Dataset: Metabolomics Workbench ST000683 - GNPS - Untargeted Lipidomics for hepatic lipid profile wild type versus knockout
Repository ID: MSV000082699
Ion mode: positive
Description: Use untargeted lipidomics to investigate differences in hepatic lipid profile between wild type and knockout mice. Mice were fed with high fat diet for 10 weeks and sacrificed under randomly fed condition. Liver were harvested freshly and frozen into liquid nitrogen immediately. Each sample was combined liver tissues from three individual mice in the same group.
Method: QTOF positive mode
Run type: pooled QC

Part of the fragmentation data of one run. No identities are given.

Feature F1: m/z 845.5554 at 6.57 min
peak_mz  RelativeIntensity
787.5928  100
758.5615  30
184.0733  17
786.5963  16
185.0745  4

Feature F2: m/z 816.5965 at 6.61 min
peak_mz  RelativeIntensity
816.5889  100
758.5660  37
184.0726  18

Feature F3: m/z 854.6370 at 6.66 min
peak_mz  RelativeIntensity
796.5873  100
854.6331  57
184.0726  14
767.5822  3
810.6169  3

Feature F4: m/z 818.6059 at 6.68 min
peak_mz  RelativeIntensity
818.6073  100
760.5850  60
184.0736  21

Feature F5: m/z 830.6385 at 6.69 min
peak_mz  RelativeIntensity
772.5856  100
184.0729  25
771.4918  11
647.5089  8

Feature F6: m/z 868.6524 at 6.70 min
peak_mz  RelativeIntensity
810.5994  100
868.6510  26
184.0732  10

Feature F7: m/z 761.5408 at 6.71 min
peak_mz  RelativeIntensity
184.0728  100
185.0753  37
759.1626  18
125.0001  10
184.9608  6
497.3436  5
86.0979  5
496.3408  3
578.5237  3

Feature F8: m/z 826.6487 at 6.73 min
peak_mz  RelativeIntensity
768.5877  100
184.0726  19
794.5967  4
766.5954  3

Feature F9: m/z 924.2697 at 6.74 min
peak_mz  RelativeIntensity
924.2692  100
355.0710  27
371.1017  23
429.0893  21
445.1216  14
889.2295  13
341.0195  9
281.0525  7
519.1410  4
266.9994  4
503.1104  3
223.0641  2
297.0832  2
221.0868  1
415.0337  1
651.1346  1

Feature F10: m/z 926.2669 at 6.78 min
peak_mz  RelativeIntensity
926.2702  100
891.2311  13
355.0727  12
371.1031  11
431.0851  7
429.0876  7
373.1010  7
357.0650  7
447.1174  6
430.0886  6
372.1024  5
356.0682  5
341.0150  4
446.1213  3
445.1130  3
281.0466  3
283.0444  3
760.5770  3
356.0810  2
342.0208  2
760.6058  2
521.1273  2
343.0183  2
784.5798  1
519.1271  1
811.6296  1
297.0774  1
445.1403  1
505.0986  1
268.9914  1
223.0617  1
782.5401  1
221.0858  1
503.1066  1
786.6078  1
782.5686  1

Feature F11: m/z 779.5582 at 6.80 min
peak_mz  RelativeIntensity
779.5658  100
720.5278  10
504.3477  9
596.5358  6
478.3303  4
651.4363  3
184.0754  3
577.5078  3
651.9438  2
478.3116  2
739.4543  1
505.3468  1
744.6514  1
577.5300  1
638.5505  1
760.5836  1
610.5373  1
638.4302  1
479.3347  1
761.6124  1
638.5250  1
739.4833  1
637.5390  1
419.2617  1
666.2906  1
478.2637  1
578.5117  1
387.2874  1
636.5447  1
491.8047  1
388.3016  1
505.3692  1

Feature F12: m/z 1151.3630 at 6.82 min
peak_mz  RelativeIntensity
782.5580  100
760.5836  79
1151.3550  71
783.5715  30
761.5901  20
184.0730  11
599.4949  10
837.6111  10
787.5886  8
810.6171  7
760.5425  6
734.5776  6
431.1011  5
761.6160  5

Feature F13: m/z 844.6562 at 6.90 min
peak_mz  RelativeIntensity
786.6005  100
844.6486  25
184.0734  12

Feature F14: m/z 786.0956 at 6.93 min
peak_mz  RelativeIntensity
184.0731  100
784.0936  24
125.0004  11
524.3708  9
184.9621  6
184.8566  6
185.1679  4
86.0980  4
603.5307  4
502.3282  4
185.0652  3

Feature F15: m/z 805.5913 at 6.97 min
peak_mz  RelativeIntensity
502.3279  100
506.3595  84
603.5382  47
184.0725  46
663.9419  31
663.4424  29
786.5894  18
746.5582  16
765.4543  15
504.3400  13
665.4489  12
664.2825  11
503.3299  11
746.5196  10
786.6135  10
718.5682  9
185.0774  9
663.4279  7
604.5474  7
766.4942  6
787.6213  6
521.3041  6
803.0151  6
443.2439  6
507.3688  5
163.0175  5
665.9488  5
803.5113  4
523.3151  4
186.0787  4

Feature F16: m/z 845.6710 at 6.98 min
peak_mz  RelativeIntensity
787.6058  100
184.0737  11
786.5980  9

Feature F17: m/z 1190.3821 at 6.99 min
peak_mz  RelativeIntensity
808.5821  100
786.6006  78
1190.3829  56
809.5855  26
787.6042  24
184.0746  6
749.5118  6

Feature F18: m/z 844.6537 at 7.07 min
peak_mz  RelativeIntensity
786.6008  100
844.6491  23
184.0733  11

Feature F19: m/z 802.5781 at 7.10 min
peak_mz  RelativeIntensity
744.5873  100
184.0731  40
185.0759  5

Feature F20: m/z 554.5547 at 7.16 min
peak_mz  RelativeIntensity
536.5295  100
265.2716  39
266.2756  20
264.2685  19
518.5192  10
283.2836  5
253.2715  4
506.5229  3
282.2784  3

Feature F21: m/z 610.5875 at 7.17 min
peak_mz  RelativeIntensity
610.5864  100
575.4903  19
59.0627  11
593.5119  2
264.2675  2
534.5208  1
312.2566  1
534.5404  1
338.2748  1
311.2613  1
283.2671  1
313.2639  1
574.4863  1
337.2652  1
339.2893  1

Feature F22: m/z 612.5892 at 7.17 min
peak_mz  RelativeIntensity
612.5938  100
577.5150  23
265.2690  19
59.0636  12
535.5134  8
281.2610  6
357.0634  6
595.5311  6
577.4966  5
313.2844  5
535.5370  5
595.5535  4
594.5688  4
577.5393  4
245.2388  4
183.1416  3
355.0820  3
339.2881  3
313.2674  1

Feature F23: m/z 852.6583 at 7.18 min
peak_mz  RelativeIntensity
794.6077  100
852.6516  31
184.0733  12
574.5161  7

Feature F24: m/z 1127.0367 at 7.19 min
peak_mz  RelativeIntensity
1127.0408  100
575.5214  89
574.5156  74

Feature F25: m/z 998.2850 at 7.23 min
peak_mz  RelativeIntensity
998.2890  100
371.1004  21
355.0701  19
429.0873  15
445.1175  13
963.2507  12
503.1075  8
341.0195  7
281.0515  6
519.1398  3
266.9978  2
297.0818  1
223.0638  1
415.0370  1
221.0844  1
725.1639  1
207.0334  1

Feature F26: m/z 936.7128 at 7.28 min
peak_mz  RelativeIntensity
762.5992  100
936.7133  96
184.0728  11

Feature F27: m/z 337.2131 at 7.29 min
peak_mz  RelativeIntensity
59.0633  100
337.2141  54

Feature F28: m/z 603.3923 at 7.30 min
peak_mz  RelativeIntensity
279.1178  100
88.1155  84

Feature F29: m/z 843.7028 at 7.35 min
peak_mz  RelativeIntensity
785.6521  100
184.0727  19
843.6967  19

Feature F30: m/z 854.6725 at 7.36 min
peak_mz  RelativeIntensity
796.6191  100
854.6716  21
184.0735  11

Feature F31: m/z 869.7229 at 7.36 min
peak_mz  RelativeIntensity
811.6646  100
184.0734  15
869.7173  12

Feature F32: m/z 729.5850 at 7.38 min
peak_mz  RelativeIntensity
338.2783  100
337.2738  95
588.5430  57
393.2954  53
392.2932  53
461.2859  7
339.2868  7
711.5440  7
460.2846  6
340.2948  6
307.2952  5
587.5408  5
308.3021  5
294.3157  5
295.3217  5
184.0710  4
570.5264  3
390.2797  3

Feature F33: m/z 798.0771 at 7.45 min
peak_mz  RelativeIntensity
184.0736  100
185.0769  10
788.6155  7
784.5807  4
657.5746  3
785.5983  3

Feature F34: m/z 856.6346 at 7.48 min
peak_mz  RelativeIntensity
856.6411  100
798.6354  40
184.0730  14
796.6399  3
797.6282  2

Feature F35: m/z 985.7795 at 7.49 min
peak_mz  RelativeIntensity
985.7748  100
811.6671  92
184.0724  12

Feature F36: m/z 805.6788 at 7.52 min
peak_mz  RelativeIntensity
805.6713  100
184.0733  16
143.1538  3
746.5947  2
747.6004  2
622.4863  1
789.6194  1
622.6058  1
746.5060  1
796.6270  1
185.0788  1
795.6152  1
387.2866  1
746.4683  1

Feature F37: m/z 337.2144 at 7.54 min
peak_mz  RelativeIntensity
59.0630  100
337.2115  60
279.0890  9

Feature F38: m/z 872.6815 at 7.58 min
peak_mz  RelativeIntensity
814.6293  100
184.0727  14

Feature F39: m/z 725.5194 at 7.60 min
peak_mz  RelativeIntensity
665.4590  100
725.5190  39
609.3979  23
664.4579  17
553.3334  14
552.3306  9
608.3945  9
497.2703  6
496.2693  6

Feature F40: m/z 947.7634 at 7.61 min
peak_mz  RelativeIntensity
929.7047  100
773.6400  98
605.6014  60
604.6009  21
184.0722  12
264.2684  11
767.6600  10
623.6113  9
587.5862  6
586.5833  6
265.2708  6
622.6050  4
587.6088  4
766.6547  3
